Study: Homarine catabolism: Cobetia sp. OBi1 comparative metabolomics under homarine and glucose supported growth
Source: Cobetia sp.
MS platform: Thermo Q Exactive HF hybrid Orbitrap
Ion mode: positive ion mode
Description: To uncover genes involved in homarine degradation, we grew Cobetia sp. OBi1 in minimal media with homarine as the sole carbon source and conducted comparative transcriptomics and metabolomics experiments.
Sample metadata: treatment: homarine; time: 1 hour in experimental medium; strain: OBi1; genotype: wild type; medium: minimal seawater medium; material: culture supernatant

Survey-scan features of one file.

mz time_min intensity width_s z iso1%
125.038 9.91 2.1e5 53 - -
130.047 9.94 9.9e5 14 1 2
94.046 9.97 2.2e5 10 - -
120.066 9.98 4.0e5 9 1 6
207.018 10.07 3.2e5 119 - -
125.038 10.07 2.1e5 14 - -
193.002 10.11 2.4e5 124 - -
124.087 10.30 2.5e5 4 - -
97.992 10.30 2.4e5 84 - -
125.038 10.30 2.3e5 17 - -
94.046 10.31 2.3e5 8 - -
94.046 10.44 2.2e5 7 - -
74.097 10.45 4.1e6 945 - -
75.101 10.50 2.0e5 346 - -
94.046 10.55 2.1e5 4 - -
61.040 10.59 3.6e5 8 - -
124.040 10.61 5.5e5 22 - -
97.992 10.63 2.9e5 30 - -
94.046 10.66 2.4e5 6 - -
72.082 10.66 2.2e5 29 - -
90.056 10.71 3.3e5 12 - -
125.038 10.71 2.7e5 22 - -
124.087 10.72 2.8e5 60 - -
94.046 10.74 2.5e5 7 - -
93.074 10.77 3.7e6 14 1 3
125.038 10.88 2.7e5 5 - -
125.038 10.94 2.9e5 4 - -
353.056 10.97 1.8e6 15 1 11
62.061 10.98 9.2e5 577 - -
159.077 11.05 8.0e6 12 1 7
94.046 11.14 2.8e5 25 - -
60.058 11.22 2.0e5 31 - -
125.038 11.25 3.2e5 19 - -
72.082 11.26 2.5e5 42 - -
114.092 11.29 2.3e5 133 - -
94.046 11.31 2.5e5 11 - -
106.050 11.31 2.3e5 12 - -
146.093 11.39 2.2e5 14 - -
157.074 11.40 1.6e6 69 - -
100.076 11.40 2.4e5 23 - -
148.061 11.42 1.6e6 12 1 7
111.069 11.42 5.1e5 67 - -
130.050 11.42 3.5e5 12 1 5
124.087 11.42 2.6e5 16 - -
84.045 11.42 2.4e5 9 - -
309.041 11.46 4.9e5 459 - -
90.056 11.49 2.6e5 13 - -
365.106 11.53 2.2e5 35 - -
60.058 11.54 2.3e5 20 - -
124.087 11.64 2.4e5 7 - -
94.046 11.71 2.8e5 26 - -
173.031 12.10 3.5e5 12 - -
60.058 12.13 2.6e5 36 - -
61.040 12.26 2.9e5 10 - -
418.160 12.40 2.3e5 15 1 17
377.146 12.41 1.3e6 14 - -
372.191 12.41 9.4e5 14 - -
297.160 12.41 6.3e5 298 1 11
64.017 12.61 2.4e5 58 - -
90.092 12.63 3.3e5 29 1 6
72.082 12.69 2.5e5 12 - -
112.062 12.69 2.3e5 9 - -
60.058 12.71 2.7e5 36 - -
124.087 12.72 2.5e5 11 - -
100.076 12.72 2.3e5 93 1 7
114.092 12.83 2.2e5 112 - -
367.095 12.91 3.0e6 468 - -
124.087 12.91 2.4e5 10 - -
60.058 12.97 2.5e5 9 - -
141.001 12.97 2.2e5 552 - -
60.045 13.03 3.7e5 205 - -
60.058 13.05 2.6e5 9 - -
60.058 13.21 2.7e5 15 - -
124.087 13.21 2.3e5 23 - -
319.107 13.38 8.0e5 12 1 10
348.050 13.38 3.5e5 14 1 26
60.045 13.47 3.5e5 6 - -
122.082 13.47 2.0e5 12 - -
60.058 13.55 2.7e5 14 - -
60.045 13.66 3.4e5 6 - -
124.087 13.72 2.3e5 5 - -
100.076 13.74 2.4e5 105 - -
72.082 13.74 2.4e5 21 - -
112.062 13.74 2.2e5 16 - -
90.092 13.75 2.1e5 17 - -
124.087 13.81 2.4e5 9 - -
90.092 13.83 2.5e5 10 1 7
60.058 13.86 3.0e5 38 - -
60.065 13.88 9.5e5 646 - -
114.092 13.94 2.3e5 21 - -
130.159 13.97 2.3e5 25 - -
124.087 14.00 2.2e5 7 - -
202.997 14.09 2.0e5 26 - -
215.081 14.11 3.5e5 8 - -
244.024 14.12 4.1e5 24 1 16
297.159 14.20 5.0e5 9 1 10
124.087 14.29 2.2e5 20 - -
114.092 14.31 2.2e5 6 - -
130.159 14.44 2.1e5 53 - -
122.007 14.45 2.0e5 21 - -
60.058 14.47 2.8e5 31 - -
60.045 14.54 4.4e5 58 - -
64.017 14.54 2.1e5 7 - -
138.055 14.64 2.7e6 4 1 7
60.045 14.68 4.4e5 5 - -
124.087 14.82 2.1e5 11 - -
60.058 14.90 2.9e5 74 - -
100.076 14.93 2.0e5 19 - -
60.045 14.96 4.5e5 20 - -
94.046 14.98 3.2e5 190 - -
114.092 15.04 2.3e5 58 - -
130.159 15.14 2.0e5 237 - -
124.087 15.15 2.2e5 22 - -
100.076 15.34 2.0e5 13 - -
100.076 15.43 2.0e5 7 - -
138.055 15.62 5.1e7 3 1 8
196.108 15.62 2.2e6 4 - -
100.113 15.62 8.8e5 61 1 7
60.045 15.62 5.4e5 20 - -
139.052 15.62 2.2e5 6 - -
138.055 15.68 4.1e7 4 1 8
196.108 15.68 9.3e5 4 - -
100.076 15.77 2.3e5 30 - -
124.087 15.79 2.0e5 30 - -
60.045 15.88 5.1e5 8 - -
60.045 16.32 5.3e5 24 - -
60.045 16.43 5.2e5 11 - -
60.058 16.45 2.7e5 28 - -
115.087 16.51 2.1e5 7 - -
141.001 16.54 2.0e5 47 - -
124.087 16.63 2.0e5 4 - -
114.092 16.65 2.5e5 81 - -
100.113 16.66 2.2e5 56 - -
115.087 16.68 2.2e5 33 - -
114.092 16.73 2.3e5 5 - -
94.046 16.88 3.2e5 233 - -
60.058 16.90 3.1e5 83 - -
100.076 16.90 2.3e5 97 - -
72.082 16.90 2.2e5 24 - -
124.087 16.91 2.0e5 21 - -
114.092 16.94 2.6e5 17 - -
141.001 16.96 2.2e5 13 - -
60.045 17.05 5.7e5 30 - -
138.055 17.38 3.2e7 4 1 8
196.108 17.38 1.1e6 4 - -
60.045 17.38 5.9e5 7 - -
124.041 17.38 5.0e5 142 - -
104.071 17.38 3.3e5 34 - -
64.017 17.39 2.1e5 75 - -
122.007 17.55 2.5e5 145 - -
60.045 17.61 5.7e5 6 - -
114.092 17.63 2.6e5 38 - -
60.045 17.72 6.2e5 9 - -
104.071 17.84 3.1e5 6 - -
60.045 17.86 5.9e5 7 - -
104.071 17.92 3.0e5 6 - -
92.038 17.98 3.0e5 21 - -
60.058 17.98 2.6e5 19 - -
193.002 18.09 5.5e5 101 - -
207.018 18.12 6.0e5 107 - -
114.092 18.14 2.3e5 7 - -
194.998 18.14 2.1e5 111 1 8
139.988 18.15 4.6e5 107 - -
104.071 18.15 2.8e5 6 - -
209.013 18.15 2.3e5 101 1 8
180.982 18.15 2.0e5 111 - -
178.987 18.18 5.0e5 105 - -
60.045 18.25 6.2e5 11 - -
164.971 18.25 2.0e5 105 - -
156.991 18.29 3.1e5 113 - -
114.092 18.29 2.5e5 40 - -
92.038 18.31 2.7e5 7 - -
60.045 18.45 7.2e5 15 - -
104.071 18.48 2.9e5 26 - -
92.038 18.48 2.8e5 13 - -
138.055 18.50 1.7e7 4 1 8
92.038 18.67 2.7e5 9 - -
64.017 18.67 2.1e5 67 - -
60.045 18.74 6.5e5 11 - -
112.062 18.74 3.2e5 11 - -
72.082 18.74 2.3e5 12 - -
62.061 18.77 3.7e5 33 1 4
100.076 18.79 2.6e5 165 1 7
80.050 18.81 2.0e5 34 - -
104.071 18.82 2.8e5 21 1 7
92.038 18.85 2.7e5 6 - -
60.058 18.87 2.8e5 55 - -
62.061 18.88 3.7e5 9 - -
60.045 18.90 6.7e5 14 - -
62.061 19.02 3.5e5 10 - -
92.038 19.04 2.8e5 21 - -
64.017 19.04 2.1e5 33 - -
104.071 19.07 3.0e5 11 - -
114.092 19.18 2.6e5 28 - -
60.045 19.19 7.4e5 9 - -
62.061 19.24 3.4e5 24 - -
92.038 19.36 2.6e5 32 - -
60.045 19.39 6.8e5 7 - -
60.058 19.42 2.4e5 4 - -
114.092 19.42 2.4e5 13 - -
60.058 19.52 2.3e5 7 - -
60.058 19.64 2.3e5 13 - -
62.061 19.67 3.5e5 9 - -
104.071 19.74 2.7e5 8 - -
60.045 19.78 7.1e5 20 - -
92.038 19.86 2.3e5 19 - -
72.082 19.87 2.2e5 24 - -
80.050 19.87 2.1e5 13 - -
112.062 19.89 2.1e5 17 - -
94.046 19.92 3.1e5 62 - -
114.092 19.94 2.6e5 28 - -
60.058 19.97 2.5e5 18 - -
94.046 19.98 2.8e5 6 - -
104.071 20.01 2.7e5 16 - -
104.071 20.23 2.9e5 29 - -
114.092 20.34 2.8e5 6 - -
100.076 20.40 2.0e5 6 - -
104.071 20.60 2.7e5 7 - -
114.092 20.63 2.9e5 18 - -
64.017 20.82 2.3e5 96 - -
104.071 20.90 2.7e5 10 1 7
114.092 20.91 2.9e5 20 - -
80.050 21.04 2.4e5 67 - -
391.285 21.11 1.1e6 4 1 27
104.071 21.13 3.0e5 15 - -
114.092 21.17 2.9e5 32 - -
64.017 21.17 2.5e5 6 - -
96.045 21.25 2.0e5 34 - -
112.062 21.27 2.1e5 19 - -
60.065 21.30 3.4e5 4 - -
104.071 21.31 2.8e5 6 - -
100.076 21.31 2.5e5 56 - -
95.050 21.33 2.1e5 35 - -
141.001 21.34 2.5e5 238 - -
94.046 21.38 2.9e5 114 - -
100.088 21.39 2.1e5 86 1 6
104.071 21.41 2.8e5 15 - -
64.017 21.44 2.6e5 6 - -
80.050 21.59 2.4e5 18 - -
391.285 21.61 6.6e5 4 1 26
391.285 21.68 2.2e6 3 1 25
447.348 21.68 1.6e6 6 - -
97.992 21.82 7.6e5 620 - -
391.285 21.87 2.3e6 4 1 25
114.092 21.90 3.0e5 14 - -
164.067 21.92 3.5e6 604 - -
139.018 21.92 1.5e6 547 - -
123.041 21.93 4.2e6 645 - -
138.055 21.95 8.5e6 4 - -
391.285 21.95 1.7e6 4 1 26
